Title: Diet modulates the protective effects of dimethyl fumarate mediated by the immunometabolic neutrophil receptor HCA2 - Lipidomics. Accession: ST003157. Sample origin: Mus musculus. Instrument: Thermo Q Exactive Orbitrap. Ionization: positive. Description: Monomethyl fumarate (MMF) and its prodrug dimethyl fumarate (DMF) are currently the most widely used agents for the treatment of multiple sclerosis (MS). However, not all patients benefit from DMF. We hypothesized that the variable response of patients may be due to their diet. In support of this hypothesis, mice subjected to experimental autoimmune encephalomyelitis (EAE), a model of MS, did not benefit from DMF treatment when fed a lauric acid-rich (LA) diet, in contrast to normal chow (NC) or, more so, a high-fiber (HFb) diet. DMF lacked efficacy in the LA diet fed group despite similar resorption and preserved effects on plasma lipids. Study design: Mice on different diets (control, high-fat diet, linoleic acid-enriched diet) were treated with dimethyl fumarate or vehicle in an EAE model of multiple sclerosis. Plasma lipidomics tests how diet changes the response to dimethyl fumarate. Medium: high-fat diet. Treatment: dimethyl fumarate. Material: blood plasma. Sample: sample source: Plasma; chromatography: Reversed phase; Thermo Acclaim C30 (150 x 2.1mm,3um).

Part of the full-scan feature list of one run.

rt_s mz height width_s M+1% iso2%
730 857.586 1.7e5 17 - -
731 691.528 4.1e6 14 54 15
731 639.497 3.4e6 17 44 9
731 686.573 1.6e6 11 49 -
731 702.544 1.3e6 14 41 -
731 634.541 1.1e6 17 - -
731 669.546 1.0e6 11 46 -
731 770.570 1.0e6 14 58 -
731 617.515 4.9e5 11 - -
731 629.551 4.4e5 14 56 -
731 599.504 4.2e5 11 - -
731 651.536 4.2e5 11 - -
731 631.566 3.9e5 11 - -
731 707.503 3.8e5 11 - -
731 1385.098 3.6e5 14 80 -
731 724.527 3.4e5 11 - -
731 854.650 2.7e5 10 - -
731 907.522 2.6e5 11 - -
731 655.470 2.3e5 14 58 -
731 848.542 2.2e5 13 - -
731 1525.173 2.0e5 11 - -
731 806.606 1.8e5 11 - -
734 637.556 2.6e6 14 49 -
734 800.559 2.4e6 14 48 -
734 822.541 1.6e6 11 40 -
734 589.481 9.6e5 14 41 -
734 804.551 6.7e5 72 58 -
734 830.567 4.4e5 53 51 -
734 853.607 4.1e5 11 - -
734 1437.125 4.1e5 14 101 -
734 792.553 3.1e5 11 - -
734 256.300 2.9e5 47 - -
734 847.639 2.8e5 17 - -
738 660.557 9.3e6 17 44 12
738 643.530 4.3e6 13 47 10
738 844.619 3.2e6 18 54 -
738 958.690 3.0e6 13 59 19
738 625.520 2.7e6 13 43 11
738 681.486 2.5e6 13 49 -
738 1308.035 1.1e6 13 - -
738 589.556 1.0e6 17 51 -
738 1411.113 8.6e5 14 99 41
738 1477.121 7.2e5 14 84 46
738 1451.105 6.2e5 17 99 99
738 339.289 6.0e5 13 - -
738 1501.119 3.2e5 14 104 -
738 757.558 3.1e5 41 - -
738 880.550 2.4e5 25 - -
738 549.488 2.3e5 11 - -
741 770.606 8.6e6 20 43 -
741 890.586 2.4e6 22 56 -
741 1503.136 2.1e6 13 104 53
741 1465.122 1.6e6 13 84 -
741 792.589 1.5e6 20 49 -
741 1461.128 1.2e6 13 100 -
741 886.591 1.2e6 22 61 24
741 886.630 8.5e5 20 70 -
741 890.662 7.8e5 31 51 -
741 932.499 4.7e5 16 - -
741 976.737 4.2e5 20 64 -
741 958.573 3.8e5 28 56 -
741 1616.200 3.7e5 17 - -
741 954.579 3.3e5 19 - -
741 703.576 2.0e5 26 - -
744 774.542 4.3e6 16 41 -
744 984.706 4.3e6 13 64 20
744 611.540 2.4e6 16 42 -
744 850.629 2.1e6 22 56 -
744 1590.183 1.8e6 13 99 49
744 876.588 1.4e6 16 58 -
744 1464.895 1.2e6 16 73 60
744 1634.144 1.1e6 17 90 49
744 1660.230 8.3e5 13 96 54
744 1553.173 6.7e5 10 - -
744 1548.170 6.4e5 17 - -
744 1596.131 6.4e5 10 - -
744 1676.259 6.3e5 13 90 41
744 1638.251 6.0e5 16 107 -
744 864.510 5.8e5 19 39 -
744 1006.687 5.2e5 13 - -
744 1574.150 4.7e5 20 - -
744 1634.244 4.6e5 13 83 -
744 605.550 4.1e5 17 - -
744 801.697 4.0e5 16 - -
744 1570.152 3.8e5 13 85 -
744 1618.213 3.5e5 13 - -
744 918.572 3.1e5 19 - -
744 907.574 3.1e5 16 - -
744 867.659 2.6e5 21 - -
744 855.670 2.4e5 16 - -
744 1673.221 2.4e5 13 96 -
744 1521.861 2.3e5 13 - -
744 759.530 2.2e5 13 - -
744 1173.741 2.0e5 13 - -
744 361.273 2.0e5 13 - -
748 1526.867 1.6e6 19 91 40
748 774.930 1.3e6 19 74 -
748 838.716 1.3e6 13 - -
748 1612.160 7.2e5 16 146 65
748 1698.239 7.1e5 13 125 83
748 1516.380 6.8e5 13 119 -
748 1527.371 5.9e5 13 250 -
748 1193.742 5.9e5 13 139 -
748 1656.227 5.9e5 16 109 70
748 897.680 5.7e5 19 62 -
748 1175.240 4.8e5 13 - -
748 872.613 4.3e5 27 - -
748 1565.170 3.7e5 19 - -
748 861.117 3.6e5 13 - -
748 942.617 3.2e5 19 - -
748 1183.253 3.1e5 13 - -
748 1651.243 2.7e5 21 - -
748 1540.166 2.6e5 17 - -
748 859.666 2.0e5 18 - -
748 1026.563 1.8e5 19 - -
751 928.602 5.2e6 21 52 15
751 503.108 9.4e5 9 - -
751 996.590 9.0e5 21 51 -
751 725.164 8.7e5 11 - -
751 1594.859 5.6e5 19 82 53
751 945.592 5.0e5 19 - -
751 1064.576 3.5e5 19 - -
754 1132.566 2.7e5 19 - -
757 766.611 3.3e6 27 51 8
757 875.623 7.0e5 14 - -
757 943.613 3.1e5 11 - -
757 1181.236 2.3e5 14 - -
759 807.635 7.9e6 17 50 15
759 870.635 3.0e6 17 57 -
759 863.631 2.2e6 33 - -
759 1500.853 1.9e6 11 98 -
759 1568.842 7.6e5 11 - -
759 884.614 6.5e5 14 55 -
759 804.590 4.8e5 14 - -
759 1279.822 4.7e5 24 - -
759 762.922 4.4e5 11 - -
759 704.559 2.9e5 27 - -
762 934.690 1.5e6 14 66 -
762 762.426 1.1e6 14 - -
762 1438.880 9.6e5 14 75 -
762 805.630 4.4e5 11 - -
762 892.674 2.0e5 31 - -
765 794.603 8.8e6 16 45 -
765 820.620 7.9e6 16 51 -
765 575.504 6.3e6 12 37 -
765 781.621 6.2e6 14 56 -
765 610.541 4.5e6 12 43 11
765 1377.090 4.0e6 9 - -
765 852.570 3.9e6 14 52 15
765 842.604 1.5e6 16 59 -
765 639.572 1.1e6 20 - -
765 800.558 1.1e6 14 - -
765 780.591 9.8e5 16 - -
765 725.510 4.7e5 12 - -
765 866.587 4.2e5 11 - -
765 921.559 3.3e5 11 - -
768 1403.106 8.2e6 13 96 45
768 728.560 6.3e6 16 47 -
768 716.596 2.4e6 20 35 -
768 960.706 1.7e6 13 62 -
768 797.588 1.5e6 16 - -
768 1546.178 1.0e6 20 - -
768 869.563 9.6e5 28 55 -
768 1524.192 6.5e5 12 - -
768 1155.727 6.4e5 14 137 -
768 763.677 6.2e5 14 - -
768 1526.195 5.5e5 16 - -
771 1550.209 7.3e6 14 104 53
771 1572.192 5.9e6 14 104 59
771 788.557 5.6e6 16 66 -
771 826.571 5.5e6 22 47 21
771 1542.183 5.0e6 14 94 41
771 613.555 4.5e6 14 49 -
771 1602.227 2.7e6 22 113 -
771 788.715 2.5e6 19 49 -
771 1516.168 2.1e6 14 94 -
771 1560.230 2.0e6 14 87 45
771 619.529 1.9e6 14 - -
771 1625.226 1.8e6 13 115 63
771 1191.392 1.7e6 14 134 -
771 1582.211 1.5e6 16 78 79
771 796.583 1.4e6 11 - -
771 1564.163 1.4e6 11 114 64
771 776.555 1.4e6 14 - -
771 872.613 1.1e6 16 49 -
771 1597.197 9.4e5 16 - -
771 966.696 9.2e5 14 - -
771 1641.186 9.2e5 16 - -
771 1514.166 9.2e5 13 - -
771 1569.222 8.9e5 16 - -
771 337.273 8.1e5 13 - -
771 1568.179 7.5e5 22 - -
771 1648.217 6.7e5 28 103 88
771 1548.181 5.5e5 28 - -
775 850.630 1.0e7 19 56 19
775 1204.403 7.0e6 16 139 -
775 1598.711 4.8e6 10 73 -
775 1610.233 4.2e6 16 90 27
775 799.606 2.2e6 16 85 -
775 811.100 2.2e6 25 18 -
